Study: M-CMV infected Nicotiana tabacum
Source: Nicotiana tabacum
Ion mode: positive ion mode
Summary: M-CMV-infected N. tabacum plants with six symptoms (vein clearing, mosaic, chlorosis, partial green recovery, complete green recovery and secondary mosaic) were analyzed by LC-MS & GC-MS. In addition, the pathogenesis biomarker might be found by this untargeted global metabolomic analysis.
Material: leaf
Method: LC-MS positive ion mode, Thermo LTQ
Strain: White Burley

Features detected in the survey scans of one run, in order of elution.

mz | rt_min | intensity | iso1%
694.3 | 5.39 | 4.4e5 | 40
767.3 | 5.39 | 7.0e4 | 53
693.7 | 5.39 | 5.9e4 | -
295.3 | 5.40 | 9.6e4 | 27
511.5 | 5.40 | 6.4e4 | -
289.3 | 5.41 | 2.3e6 | 25
329.4 | 5.41 | 1.3e6 | 20
271.3 | 5.41 | 7.1e5 | 22
636.2 | 5.41 | 2.1e5 | -
965.9 | 5.41 | 9.5e4 | 52
634.5 | 5.41 | 7.4e4 | -
560.7 | 5.41 | 6.6e4 | -
324.2 | 5.42 | 6.7e5 | 22
306.2 | 5.42 | 2.8e5 | 24
323.5 | 5.42 | 9.8e4 | -
304.2 | 5.43 | 6.7e5 | 23
309.3 | 5.43 | 1.2e5 | -
96.2 | 5.44 | 1.7e5 | -
537.6 | 5.45 | 6.5e5 | 27
532.3 | 5.45 | 3.3e5 | 28
932.5 | 5.45 | 2.6e5 | 50
297.3 | 5.45 | 8.6e4 | -
937.9 | 5.46 | 9.5e5 | 51
701.6 | 5.46 | 1.7e5 | 41
268.2 | 5.46 | 6.3e4 | -
316.2 | 5.48 | 9.2e4 | 31
299.3 | 5.48 | 6.5e4 | -
289.3 | 5.48 | 1.6e6 | 19
329.4 | 5.48 | 8.4e5 | 22
635.3 | 5.48 | 5.9e5 | 38
271.3 | 5.48 | 5.1e5 | 21
306.2 | 5.48 | 3.9e5 | 27
559.6 | 5.48 | 1.0e5 | -
305.4 | 5.48 | 7.9e4 | -
634.5 | 5.49 | 7.8e4 | -
303.3 | 5.49 | 6.0e4 | -
794.4 | 5.50 | 2.1e5 | 54
793.8 | 5.50 | 5.8e4 | -
799.8 | 5.51 | 5.3e5 | 51
520.5 | 5.51 | 5.7e4 | 31
379.2 | 5.52 | 2.5e5 | 23
654.2 | 5.52 | 2.3e5 | 41
637.5 | 5.52 | 1.4e5 | 35
601.5 | 5.52 | 5.8e4 | 50
782.8 | 5.53 | 5.8e4 | -
289.3 | 5.53 | 1.2e5 | -
723.7 | 5.53 | 1.2e5 | 48
677.7 | 5.53 | 7.8e4 | 41
760.8 | 5.53 | 7.5e4 | -
933.9 | 5.53 | 6.2e4 | -
672.3 | 5.53 | 6.1e4 | -
769.8 | 5.55 | 1.6e6 | 48
764.5 | 5.55 | 1.6e6 | 41
763.8 | 5.55 | 3.5e5 | -
585.7 | 5.56 | 1.2e5 | 38
626.4 | 5.56 | 7.1e4 | -
885.7 | 5.58 | 2.8e5 | 63
325.4 | 5.58 | 2.0e5 | 18
320.2 | 5.58 | 1.9e5 | 29
627.5 | 5.58 | 5.7e4 | 26
907.7 | 5.60 | 1.1e5 | 68
332.1 | 5.61 | 1.2e5 | 19
717.7 | 5.61 | 6.5e4 | 33
721.8 | 5.62 | 7.6e4 | 46
699.7 | 5.63 | 1.6e5 | -
496.5 | 5.63 | 9.2e4 | 29
372.2 | 5.63 | 6.0e4 | 17
731.7 | 5.65 | 1.1e5 | 49
786.8 | 5.65 | 7.9e4 | 67
954.5 | 5.66 | 1.0e6 | 44
613.7 | 5.66 | 9.0e4 | 43
959.9 | 5.66 | 3.0e6 | 52
444.3 | 5.66 | 1.4e5 | 23
536.2 | 5.68 | 1.8e5 | 49
538.3 | 5.68 | 6.2e4 | 30
797.8 | 5.69 | 1.3e5 | 42
412.3 | 5.69 | 1.1e5 | 33
785.8 | 5.70 | 9.3e4 | -
256.4 | 5.72 | 2.7e5 | 19
601.5 | 5.72 | 2.1e5 | 32
829.8 | 5.72 | 1.7e5 | 55
832.0 | 5.72 | 8.1e4 | 49
915.9 | 5.72 | 6.7e4 | 44
306.2 | 5.73 | 1.4e5 | 18
289.3 | 5.73 | 7.4e4 | 31
311.4 | 5.73 | 6.1e4 | 21
887.8 | 5.74 | 2.4e5 | 60
783.8 | 5.75 | 9.5e4 | -
785.7 | 5.75 | 7.5e4 | -
304.2 | 5.76 | 7.5e4 | -
282.5 | 5.76 | 2.1e5 | 20
630.5 | 5.76 | 7.1e4 | 44
353.4 | 5.77 | 3.0e6 | 23
909.8 | 5.77 | 1.7e5 | 51
772.5 | 5.77 | 1.3e5 | -
421.2 | 5.77 | 9.7e4 | 18
313.5 | 5.77 | 8.1e4 | 30
784.8 | 5.77 | 5.7e4 | -
348.2 | 5.78 | 3.6e6 | 22
683.0 | 5.78 | 2.3e6 | 28
